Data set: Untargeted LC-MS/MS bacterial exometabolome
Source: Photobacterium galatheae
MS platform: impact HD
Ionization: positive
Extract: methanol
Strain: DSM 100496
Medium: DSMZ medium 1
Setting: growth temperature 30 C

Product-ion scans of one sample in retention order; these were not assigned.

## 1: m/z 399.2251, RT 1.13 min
<peaks>
70.013:9%
86.049:30%
112.046:12%
116.030:27%
129.028:17%
146.026:13%
158.059:54%
175.089:34%
188.043:41%
197.102:78%
198.107:11%
205.072:10%
271.158:10%
399.227:100%
</peaks>

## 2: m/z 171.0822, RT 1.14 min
<peaks>
70.015:27%
72.030:100%
84.034:14%
84.992:12%
86.048:16%
90.902:20%
98.052:98%
100.031:12%
112.992:50%
115.013:26%
128.020:38%
134.024:42%
143.084:10%
171.081:18%
</peaks>

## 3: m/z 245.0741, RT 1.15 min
<peaks>
83.997:13%
84.033:5%
86.013:14%
120.040:8%
130.026:4%
141.030:100%
142.032:7%
158.027:10%
169.067:40%
170.072:4%
181.067:4%
197.065:83%
198.067:6%
200.989:4%
</peaks>

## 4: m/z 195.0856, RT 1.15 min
<peaks>
70.013:16%
70.907:9%
72.886:6%
88.923:5%
90.902:8%
98.016:100%
132.921:29%
142.919:4%
148.939:6%
150.934:51%
155.939:3%
168.949:12%
173.954:5%
195.086:39%
</peaks>

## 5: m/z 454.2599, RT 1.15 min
<peaks>
70.014:8%
84.033:6%
129.065:40%
155.048:3%
169.103:7%
197.065:4%
215.114:100%
216.118:11%
240.112:15%
245.074:5%
254.129:7%
303.047:5%
337.175:6%
454.261:14%
</peaks>

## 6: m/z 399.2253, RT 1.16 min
<peaks>
70.015:7%
83.997:7%
86.050:16%
115.047:6%
116.030:24%
127.049:7%
129.028:11%
155.049:9%
158.060:54%
175.089:37%
188.043:12%
197.101:78%
198.105:11%
399.226:100%
</peaks>

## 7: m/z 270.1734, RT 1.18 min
<peaks>
86.049:4%
98.016:22%
98.931:4%
113.066:5%
134.959:2%
138.092:11%
141.067:11%
166.091:11%
183.121:64%
184.124:7%
211.119:100%
212.122:12%
253.147:4%
270.174:19%
</peaks>

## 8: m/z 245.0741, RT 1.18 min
<peaks>
67.998:4%
83.997:14%
86.013:15%
104.011:4%
120.041:11%
130.029:4%
141.030:100%
142.033:7%
158.027:7%
169.066:42%
185.965:4%
197.066:86%
198.069:10%
200.990:5%
</peaks>

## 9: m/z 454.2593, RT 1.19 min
<peaks>
70.014:10%
84.033:5%
129.065:37%
130.068:4%
139.051:3%
169.101:5%
197.064:3%
215.115:100%
216.117:13%
222.101:3%
240.113:14%
254.130:7%
337.175:8%
454.260:16%
</peaks>

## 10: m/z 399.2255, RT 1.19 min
<peaks>
70.014:7%
86.049:19%
112.045:8%
115.046:7%
116.030:22%
127.048:11%
129.029:11%
155.048:9%
158.060:48%
175.090:34%
197.102:67%
198.105:10%
271.157:9%
399.225:100%
</peaks>

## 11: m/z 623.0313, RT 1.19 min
<peaks>
331.941:6%
351.947:5%
393.960:14%
413.969:9%
415.964:9%
455.980:13%
457.976:4%
475.988:16%
477.984:25%
540.003:75%
541.004:10%
558.013:27%
559.014:4%
623.033:100%
</peaks>

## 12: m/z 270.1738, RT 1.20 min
<peaks>
86.049:5%
98.016:22%
110.020:3%
112.994:3%
113.066:6%
138.092:14%
141.067:15%
166.091:14%
183.120:66%
184.124:8%
211.119:100%
212.122:13%
253.145:4%
270.173:17%
</peaks>

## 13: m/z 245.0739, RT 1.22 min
<peaks>
83.998:7%
86.013:12%
120.042:9%
141.031:79%
142.034:7%
151.054:3%
158.027:4%
169.066:26%
170.066:2%
181.069:2%
185.965:4%
197.065:100%
198.069:9%
200.992:6%
</peaks>

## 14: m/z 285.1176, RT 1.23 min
<peaks>
82.005:9%
83.013:7%
110.030:100%
120.041:38%
130.028:5%
141.067:7%
146.027:7%
166.029:12%
188.041:6%
212.093:40%
213.096:6%
257.119:14%
268.091:7%
285.118:30%
</peaks>

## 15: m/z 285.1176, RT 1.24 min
<peaks>
82.004:6%
83.012:6%
110.030:100%
111.031:5%
120.041:47%
130.028:6%
138.030:5%
141.067:8%
166.029:11%
212.093:37%
213.097:5%
257.120:16%
268.088:8%
285.117:33%
</peaks>

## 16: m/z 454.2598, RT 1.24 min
<peaks>
70.013:9%
84.033:4%
129.065:41%
130.067:3%
169.103:6%
211.082:3%
215.114:100%
216.118:15%
222.099:4%
240.112:16%
254.129:8%
309.176:5%
337.174:7%
454.261:14%
</peaks>

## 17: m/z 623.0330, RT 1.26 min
<peaks>
331.940:7%
353.942:3%
393.962:14%
413.969:10%
415.963:12%
455.981:13%
457.978:4%
475.987:17%
477.985:29%
540.003:73%
541.007:8%
558.014:22%
623.032:100%
</peaks>

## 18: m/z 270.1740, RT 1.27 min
<peaks>
84.992:2%
86.049:5%
98.016:25%
110.019:3%
113.066:8%
138.092:11%
141.067:13%
166.091:12%
183.120:65%
184.124:7%
211.119:100%
212.122:11%
253.146:5%
270.174:19%
</peaks>

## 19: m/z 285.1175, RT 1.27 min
<peaks>
82.005:8%
83.012:7%
84.033:3%
110.030:100%
111.034:7%
120.041:35%
130.028:4%
141.067:5%
166.030:10%
212.093:34%
213.097:6%
257.120:14%
268.090:8%
285.117:30%
</peaks>

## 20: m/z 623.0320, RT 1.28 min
<peaks>
289.926:4%
331.940:6%
351.947:4%
393.961:12%
413.968:9%
415.964:12%
455.981:13%
457.975:4%
475.989:13%
477.984:27%
540.003:77%
541.005:11%
558.015:28%
623.033:100%
</peaks>

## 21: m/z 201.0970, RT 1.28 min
<peaks>
71.901:4%
86.050:9%
98.931:100%
99.011:15%
103.013:3%
110.029:4%
116.946:65%
120.043:4%
127.049:19%
134.959:52%
145.004:11%
152.974:42%
154.012:7%
155.048:30%
</peaks>

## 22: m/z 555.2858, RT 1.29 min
<peaks>
129.065:5%
132.028:9%
155.049:4%
189.058:8%
226.098:4%
240.122:5%
268.120:10%
286.122:4%
308.119:7%
379.201:7%
396.225:7%
424.222:5%
442.233:9%
555.287:100%
</peaks>

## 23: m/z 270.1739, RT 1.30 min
<peaks>
86.049:5%
98.016:25%
110.019:4%
113.067:7%
138.092:12%
141.067:17%
166.092:12%
182.137:3%
183.120:73%
184.124:7%
211.119:100%
212.122:11%
253.146:3%
270.174:17%
</peaks>

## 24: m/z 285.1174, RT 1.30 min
<peaks>
82.004:8%
83.012:7%
93.000:4%
110.030:100%
111.033:6%
120.041:39%
141.067:5%
166.030:10%
212.093:41%
213.097:7%
224.095:4%
257.120:14%
268.090:9%
285.117:33%
</peaks>

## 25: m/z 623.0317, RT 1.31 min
<peaks>
331.940:7%
351.946:6%
393.961:13%
413.969:11%
415.964:10%
455.980:13%
457.978:4%
475.989:17%
477.984:28%
540.003:78%
541.008:9%
558.014:25%
623.033:100%
</peaks>

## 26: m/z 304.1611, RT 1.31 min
<peaks>
70.014:5%
91.008:8%
98.017:16%
110.029:5%
120.042:17%
130.027:5%
172.081:10%
175.057:17%
200.081:22%
217.109:54%
218.112:7%
245.107:100%
246.111:20%
304.162:17%
</peaks>

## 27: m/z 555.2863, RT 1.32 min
<peaks>
127.048:7%
129.064:12%
132.029:8%
155.049:6%
189.058:7%
197.065:6%
268.118:11%
308.119:7%
379.199:9%
396.229:6%
442.239:9%
511.294:6%
513.297:6%
555.286:100%
</peaks>

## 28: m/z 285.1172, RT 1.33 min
<peaks>
82.005:8%
83.012:7%
93.000:4%
95.015:3%
110.030:100%
111.033:5%
120.041:39%
130.028:5%
166.029:10%
212.093:36%
224.094:3%
257.120:11%
268.089:6%
285.117:31%
</peaks>

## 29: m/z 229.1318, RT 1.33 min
<peaks>
70.013:28%
84.034:7%
86.050:49%
110.030:4%
112.994:5%
113.067:14%
116.030:100%
117.033:8%
130.027:5%
141.066:21%
146.025:3%
156.046:4%
169.067:5%
185.080:7%
</peaks>

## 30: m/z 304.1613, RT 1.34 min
<peaks>
91.008:8%
98.016:19%
110.029:4%
120.041:19%
147.057:4%
172.082:9%
175.057:14%
200.080:20%
217.109:58%
218.113:9%
245.107:100%
246.110:13%
287.133:6%
304.161:16%
</peaks>

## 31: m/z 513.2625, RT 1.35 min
<peaks>
70.014:14%
127.048:56%
155.048:100%
156.050:13%
169.103:17%
203.077:36%
242.092:11%
254.128:13%
260.105:38%
267.061:8%
311.157:11%
319.049:24%
361.061:13%
513.263:17%
</peaks>

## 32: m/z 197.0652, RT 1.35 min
<peaks>
72.886:16%
90.902:19%
98.016:19%
98.931:42%
111.944:11%
116.945:37%
129.957:10%
132.921:56%
134.959:15%
141.030:49%
150.935:100%
152.973:10%
168.948:19%
197.066:22%
</peaks>

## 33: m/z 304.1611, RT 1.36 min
<peaks>
91.008:12%
98.016:20%
120.041:21%
127.990:4%
130.027:4%
172.082:11%
175.056:14%
200.080:23%
217.109:59%
218.113:8%
245.107:100%
246.111:18%
287.134:6%
304.161:21%
</peaks>

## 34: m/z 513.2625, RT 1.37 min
<peaks>
70.014:15%
127.048:60%
155.048:100%
169.103:13%
203.076:49%
226.132:10%
236.119:10%
242.089:10%
254.130:11%
260.105:31%
311.156:11%
319.048:23%
361.064:8%
513.264:21%
</peaks>

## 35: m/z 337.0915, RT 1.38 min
<peaks>
84.034:22%
86.012:23%
98.931:18%
110.030:30%
120.041:100%
156.043:18%
159.081:21%
171.081:24%
197.067:18%
233.065:27%
247.082:17%
292.973:22%
293.094:37%
337.089:39%
</peaks>

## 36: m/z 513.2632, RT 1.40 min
<peaks>
70.014:10%
127.048:56%
155.048:100%
156.050:10%
169.103:13%
203.077:39%
226.131:15%
236.118:10%
254.131:11%
260.104:33%
311.157:12%
319.051:14%
456.235:8%
513.264:22%
</peaks>

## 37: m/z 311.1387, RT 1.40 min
<peaks>
86.013:20%
98.932:22%
103.011:15%
110.030:11%
116.031:14%
116.946:19%
120.041:100%
134.958:15%
158.058:10%
171.048:10%
175.088:14%
207.087:10%
235.085:10%
305.087:21%
</peaks>

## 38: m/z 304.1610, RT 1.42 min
<peaks>
91.009:8%
98.016:18%
120.041:25%
127.990:8%
130.026:5%
172.081:12%
175.056:13%
200.080:23%
217.110:55%
218.114:7%
245.107:100%
246.109:12%
287.133:3%
304.161:17%
</peaks>

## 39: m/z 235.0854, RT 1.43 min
<peaks>
98.932:45%
103.012:11%
116.946:34%
120.041:100%
121.044:11%
132.922:22%
134.960:25%
148.938:11%
150.935:36%
152.974:17%
162.059:7%
166.950:9%
168.946:12%
175.094:8%
</peaks>

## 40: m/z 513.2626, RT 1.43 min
<peaks>
70.014:13%
127.048:52%
129.064:7%
155.048:100%
156.049:8%
169.104:12%
203.076:46%
226.132:12%
236.115:8%
242.093:8%
254.130:11%
260.104:24%
311.157:15%
513.268:17%
</peaks>

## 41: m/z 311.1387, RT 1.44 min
<peaks>
84.032:10%
86.012:18%
98.931:28%
103.011:11%
110.029:17%
116.946:21%
120.041:100%
134.960:15%
143.046:17%
149.025:11%
158.060:11%
171.046:16%
175.089:27%
187.041:14%
</peaks>

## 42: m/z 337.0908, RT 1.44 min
<peaks>
70.014:30%
86.013:48%
86.049:19%
110.028:27%
120.041:100%
121.044:20%
129.064:27%
143.047:26%
159.081:20%
175.091:19%
292.971:24%
293.092:31%
316.104:20%
337.088:25%
</peaks>

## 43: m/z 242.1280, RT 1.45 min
<peaks>
83.997:39%
86.049:39%
98.931:27%
110.030:10%
116.947:11%
129.028:14%
134.960:20%
141.030:54%
152.972:10%
169.103:13%
185.966:8%
197.065:100%
197.101:34%
200.992:8%
</peaks>

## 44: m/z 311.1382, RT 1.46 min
<peaks>
86.013:16%
103.010:18%
110.030:11%
116.031:12%
116.945:8%
120.041:100%
121.045:9%
129.063:7%
143.044:9%
158.060:14%
159.044:12%
171.047:14%
175.089:29%
305.088:7%
</peaks>

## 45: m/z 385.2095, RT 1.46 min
<peaks>
115.045:12%
125.033:19%
141.067:17%
153.033:35%
158.058:17%
169.066:20%
175.089:12%
195.049:87%
211.081:38%
272.116:34%
303.067:12%
316.104:15%
326.158:12%
385.209:100%
</peaks>

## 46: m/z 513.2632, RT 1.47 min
<peaks>
70.013:11%
127.048:58%
155.048:100%
156.049:12%
169.102:11%
173.063:9%
197.100:10%
203.076:35%
236.118:9%
254.130:19%
260.105:29%
311.156:16%
319.050:10%
513.265:16%
</peaks>

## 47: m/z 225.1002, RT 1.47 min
<peaks>
70.015:6%
83.996:5%
84.034:16%
86.050:15%
102.928:6%
110.029:5%
120.040:9%
120.941:6%
134.060:100%
138.984:6%
146.027:8%
161.076:11%
162.990:6%
181.002:8%
</peaks>

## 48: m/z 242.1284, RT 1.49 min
<peaks>
83.997:73%
86.050:70%
98.931:18%
116.946:19%
129.028:17%
134.958:8%
141.030:62%
152.973:8%
169.102:12%
182.977:8%
185.966:14%
197.064:100%
197.102:50%
200.992:15%
</peaks>

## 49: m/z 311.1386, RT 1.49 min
<peaks>
86.013:20%
102.011:5%
103.011:9%
110.030:9%
116.030:8%
120.041:100%
121.045:9%
129.066:5%
143.046:14%
158.061:15%
159.042:12%
171.045:13%
175.089:20%
187.042:6%
</peaks>

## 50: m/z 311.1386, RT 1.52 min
<peaks>
70.014:4%
83.997:5%
86.013:15%
102.012:4%
103.011:8%
116.030:8%
120.041:100%
121.045:8%
141.031:4%
143.046:12%
158.060:9%
159.044:9%
171.046:7%
175.089:21%
</peaks>

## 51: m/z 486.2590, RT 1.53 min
<peaks>
86.049:20%
129.064:25%
189.058:15%
195.049:33%
197.101:28%
203.079:16%
211.083:21%
225.101:31%
226.100:15%
322.174:20%
339.200:15%
385.211:20%
424.256:20%
486.262:100%
</peaks>

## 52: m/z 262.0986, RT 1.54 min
<peaks>
91.008:76%
98.932:100%
116.946:71%
120.042:24%
130.028:44%
134.960:54%
147.058:22%
152.974:28%
157.042:19%
175.057:67%
185.965:13%
200.990:21%
203.055:24%
245.070:20%
</peaks>

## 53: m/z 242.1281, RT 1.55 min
<peaks>
83.997:100%
86.049:93%
87.052:8%
98.931:20%
116.945:12%
129.029:13%
141.029:25%
141.066:10%
169.103:15%
185.964:8%
197.065:58%
197.102:72%
200.992:9%
225.098:9%
</peaks>

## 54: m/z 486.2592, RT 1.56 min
<peaks>
86.050:20%
129.065:26%
147.078:22%
155.048:17%
189.061:16%
195.050:37%
197.102:41%
203.077:21%
225.100:52%
237.075:22%
242.127:24%
385.211:18%
424.258:16%
486.263:100%
</peaks>

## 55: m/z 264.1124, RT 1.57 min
<peaks>
86.049:15%
91.008:100%
110.030:30%
116.948:11%
120.042:20%
130.026:28%
138.954:10%
146.029:10%
147.054:15%
157.042:18%
158.027:10%
175.056:81%
203.056:24%
245.068:15%
</peaks>

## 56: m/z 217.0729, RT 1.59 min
<peaks>
98.931:19%
116.946:14%
128.012:2%
130.027:4%
132.921:11%
134.959:13%
143.038:10%
144.046:100%
145.049:12%
150.935:21%
152.973:5%
155.028:2%
168.948:4%
173.954:2%
</peaks>

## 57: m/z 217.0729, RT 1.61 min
<peaks>
90.902:2%
98.931:17%
116.946:13%
117.031:3%
130.027:4%
132.921:10%
134.960:9%
143.037:10%
144.046:100%
145.049:10%
150.935:19%
152.974:7%
155.027:2%
168.949:3%
</peaks>

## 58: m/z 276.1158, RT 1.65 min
<peaks>
83.997:11%
98.931:12%
103.010:5%
116.946:7%
120.041:100%
121.044:8%
132.923:3%
134.960:7%
150.935:6%
152.973:5%
175.056:3%
186.063:10%
231.090:15%
259.090:3%
</peaks>

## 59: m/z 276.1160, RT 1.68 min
<peaks>
83.997:13%
91.008:3%
98.931:7%
103.011:6%
116.945:5%
120.041:100%
121.045:9%
134.960:4%
150.935:4%
152.973:4%
175.056:2%
186.063:11%
231.090:16%
232.095:3%
</peaks>

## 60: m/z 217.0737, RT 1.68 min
<peaks>
90.901:10%
98.931:49%
116.945:35%
130.027:5%
132.921:25%
134.960:29%
143.039:9%
144.045:100%
145.049:9%
150.934:59%
152.974:18%
168.950:10%
173.956:5%
214.997:5%
</peaks>

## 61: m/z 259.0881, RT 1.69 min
<peaks>
83.997:11%
91.008:9%
98.932:100%
116.946:76%
120.041:49%
132.922:12%
134.959:47%
150.935:39%
152.973:35%
155.942:10%
168.951:10%
173.953:18%
175.056:11%
194.991:11%
</peaks>

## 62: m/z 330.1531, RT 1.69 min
<peaks>
83.997:17%
86.049:42%
104.991:19%
106.008:11%
110.029:9%
116.944:5%
120.041:10%
129.027:6%
149.026:100%
150.027:7%
175.088:9%
194.973:9%
197.102:39%
210.950:8%
</peaks>

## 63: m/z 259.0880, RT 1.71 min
<peaks>
98.932:100%
103.011:9%
116.945:82%
120.041:61%
132.921:24%
134.960:73%
150.935:44%
152.974:45%
155.941:11%
168.947:9%
173.954:22%
175.058:22%
176.977:9%
200.990:15%
</peaks>

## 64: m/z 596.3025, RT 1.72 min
<peaks>
127.049:42%
155.049:86%
156.049:7%
169.102:9%
189.058:49%
236.115:9%
268.111:7%
286.124:100%
287.126:17%
311.157:11%
343.150:33%
380.217:10%
408.215:10%
596.302:50%
</peaks>

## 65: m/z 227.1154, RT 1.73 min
<peaks>
67.997:21%
71.995:13%
83.995:12%
84.034:14%
86.013:90%
86.048:13%
113.065:15%
114.051:40%
116.032:13%
136.076:34%
139.968:12%
170.038:35%
199.117:27%
227.115:100%
</peaks>

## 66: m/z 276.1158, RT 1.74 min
<peaks>
83.997:15%
91.008:2%
98.932:4%
103.011:5%
116.946:5%
120.041:100%
121.044:7%
134.960:3%
150.934:2%
152.973:3%
186.063:9%
231.090:16%
232.095:3%
259.088:3%
</peaks>

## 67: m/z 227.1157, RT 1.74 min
<peaks>
67.998:11%
83.997:9%
86.013:86%
114.051:48%
116.030:10%
134.059:9%
136.075:21%
153.106:10%
154.089:17%
170.037:40%
182.088:18%
199.118:17%
210.090:9%
227.116:100%
</peaks>

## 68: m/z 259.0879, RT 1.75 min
<peaks>
86.050:9%
98.931:100%
116.946:64%
120.041:56%
132.922:17%
134.960:46%
150.934:32%
152.973:32%
155.943:12%
168.948:7%
173.954:22%
175.058:8%
194.990:12%
200.991:13%
</peaks>

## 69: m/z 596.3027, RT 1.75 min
<peaks>
127.048:48%
155.049:90%
156.051:10%
189.059:56%
212.076:11%
236.116:9%
286.121:100%
287.126:15%
311.156:16%
343.147:37%
344.151:8%
380.217:9%
408.215:12%
596.303:54%
</peaks>

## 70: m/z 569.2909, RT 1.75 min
<peaks>
70.014:8%
127.048:32%
132.029:19%
143.046:25%
155.048:57%
171.046:44%
183.119:7%
245.092:100%
246.096:17%
250.134:10%
298.102:11%
302.119:49%
325.174:12%
569.293:27%
</peaks>

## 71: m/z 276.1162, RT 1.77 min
<peaks>
83.997:16%
91.008:4%
98.931:8%
103.011:6%
116.946:5%
120.041:100%
121.045:8%
134.960:5%
150.935:4%
152.974:2%
186.062:11%
231.091:14%
232.093:2%
259.087:3%
</peaks>

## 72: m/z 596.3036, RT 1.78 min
<peaks>
127.048:36%
155.048:83%
156.049:9%
189.059:45%
226.132:7%
236.117:9%
254.130:7%
286.123:100%
287.127:16%
311.157:11%
343.148:35%
380.218:12%
408.216:13%
596.304:57%
</peaks>

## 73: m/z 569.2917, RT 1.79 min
<peaks>
127.049:30%
132.028:17%
143.046:19%
155.048:57%
171.046:48%
183.121:6%
240.149:6%
245.092:100%
246.095:15%
250.132:6%
302.119:44%
303.123:8%
325.172:13%
569.292:24%
</peaks>

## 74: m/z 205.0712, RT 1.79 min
<peaks>
91.008:26%
103.011:33%
105.027:7%
114.001:17%
115.013:3%
117.018:7%
120.041:100%
121.044:7%
130.027:12%
131.012:9%
132.043:18%
148.042:4%
162.985:6%
181.000:5%
</peaks>

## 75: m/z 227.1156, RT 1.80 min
<peaks>
67.998:14%
71.993:20%
80.003:11%
83.997:11%
86.013:86%
114.051:51%
115.052:9%
136.075:34%
143.046:12%
153.105:14%
170.038:36%
182.086:13%
199.118:19%
227.115:100%
</peaks>

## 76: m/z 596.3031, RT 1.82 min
<peaks>
127.048:42%
155.048:82%
156.050:11%
169.102:8%
189.058:43%
226.131:7%
236.117:11%
254.129:7%
286.122:100%
287.124:15%
311.156:11%
343.148:41%
408.217:14%
596.301:51%
</peaks>

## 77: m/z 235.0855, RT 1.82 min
<peaks>
91.008:14%
98.931:42%
114.002:13%
116.945:37%
120.041:100%
132.921:25%
134.959:26%
144.046:16%
148.938:10%
150.935:45%
152.973:21%
162.060:12%
166.951:10%
168.947:9%
</peaks>

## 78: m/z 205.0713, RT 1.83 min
<peaks>
91.008:25%
93.024:3%
103.011:31%
104.014:4%
105.027:8%
114.001:20%
115.013:6%
117.017:6%
120.041:100%
121.046:8%
130.028:10%
131.011:11%
132.044:20%
162.984:3%
</peaks>

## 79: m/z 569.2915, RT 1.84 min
<peaks>
127.048:27%
132.028:15%
143.046:23%
155.048:54%
171.046:44%
240.147:6%
245.092:100%
246.094:13%
250.134:10%
268.147:7%
302.118:46%
303.122:8%
325.172:11%
569.292:21%
</peaks>

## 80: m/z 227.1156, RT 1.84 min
<peaks>
67.997:26%
71.994:17%
83.997:11%
86.013:97%
114.014:12%
114.051:52%
115.053:11%
136.077:25%
170.038:20%
180.998:12%
182.090:28%
199.118:25%
210.088:11%
227.115:100%
</peaks>

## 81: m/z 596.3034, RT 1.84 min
<peaks>
127.049:47%
155.048:89%
156.052:10%
189.058:36%
236.119:7%
254.130:8%
286.122:100%
287.126:10%
311.154:15%
343.148:35%
344.150:8%
380.219:10%
408.214:14%
596.304:51%
</peaks>

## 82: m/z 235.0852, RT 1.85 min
<peaks>
91.009:16%
98.931:100%
116.946:79%
120.041:99%
132.922:32%
134.960:52%
144.045:13%
148.939:17%
150.936:82%
152.975:37%
166.951:16%
168.949:22%
194.973:20%
212.984:13%
</peaks>

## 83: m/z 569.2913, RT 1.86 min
<peaks>
127.048:37%
132.028:18%
143.046:26%
155.049:62%
171.045:47%
240.148:7%
245.092:100%
246.095:15%
250.136:12%
268.147:7%
302.119:45%
303.121:7%
325.174:13%
569.292:21%
</peaks>

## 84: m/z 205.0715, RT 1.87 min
<peaks>
91.008:33%
93.024:4%
103.011:40%
105.027:9%
114.001:20%
117.017:6%
120.041:100%
121.044:9%
130.028:11%
131.011:10%
132.044:22%
138.984:4%
162.984:5%
181.000:6%
</peaks>

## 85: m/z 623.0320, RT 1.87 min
<peaks>
331.939:6%
351.948:6%
393.961:12%
395.959:4%
413.970:7%
415.963:9%
455.981:11%
475.986:15%
477.984:28%
540.004:73%
541.007:9%
558.015:25%
621.300:6%
623.033:100%
</peaks>

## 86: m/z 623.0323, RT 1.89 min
<peaks>
289.925:6%
331.940:8%
351.947:6%
393.961:17%
413.968:10%
415.965:12%
455.980:15%
457.978:5%
475.989:18%
477.984:33%
540.003:80%
541.004:9%
558.014:27%
623.032:100%
</peaks>

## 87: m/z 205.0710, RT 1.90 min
<peaks>
91.008:39%
103.011:44%
114.001:12%
115.013:8%
117.019:8%
120.041:100%
121.044:9%
130.028:17%
131.013:8%
132.043:18%
146.024:8%
160.971:10%
162.985:8%
180.998:13%
</peaks>

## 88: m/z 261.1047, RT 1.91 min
<peaks>
98.931:95%
107.007:100%
113.030:19%
116.946:46%
119.010:13%
120.040:19%
134.960:51%
136.039:48%
152.973:26%
154.040:36%
155.047:33%
185.965:15%
197.101:30%
200.991:14%
</peaks>

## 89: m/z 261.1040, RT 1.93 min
<peaks>
98.931:89%
107.007:100%
113.030:15%
116.945:56%
120.041:20%
134.960:47%
136.040:64%
152.973:29%
154.040:51%
155.047:30%
188.079:15%
197.102:38%
200.990:13%
261.104:22%
</peaks>

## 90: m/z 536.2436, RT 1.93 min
<peaks>
120.041:19%
141.066:18%
152.050:10%
155.048:15%
183.094:11%
203.091:15%
223.096:11%
229.096:11%
231.092:10%
342.180:15%
405.217:15%
492.253:45%
493.253:13%
536.243:100%
</peaks>

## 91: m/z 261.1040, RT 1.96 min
<peaks>
98.931:34%
107.007:100%
113.030:11%
116.945:30%
119.009:10%
120.041:16%
134.959:21%
136.039:63%
152.974:12%
154.040:36%
155.048:27%
170.038:17%
197.101:11%
261.104:13%
</peaks>
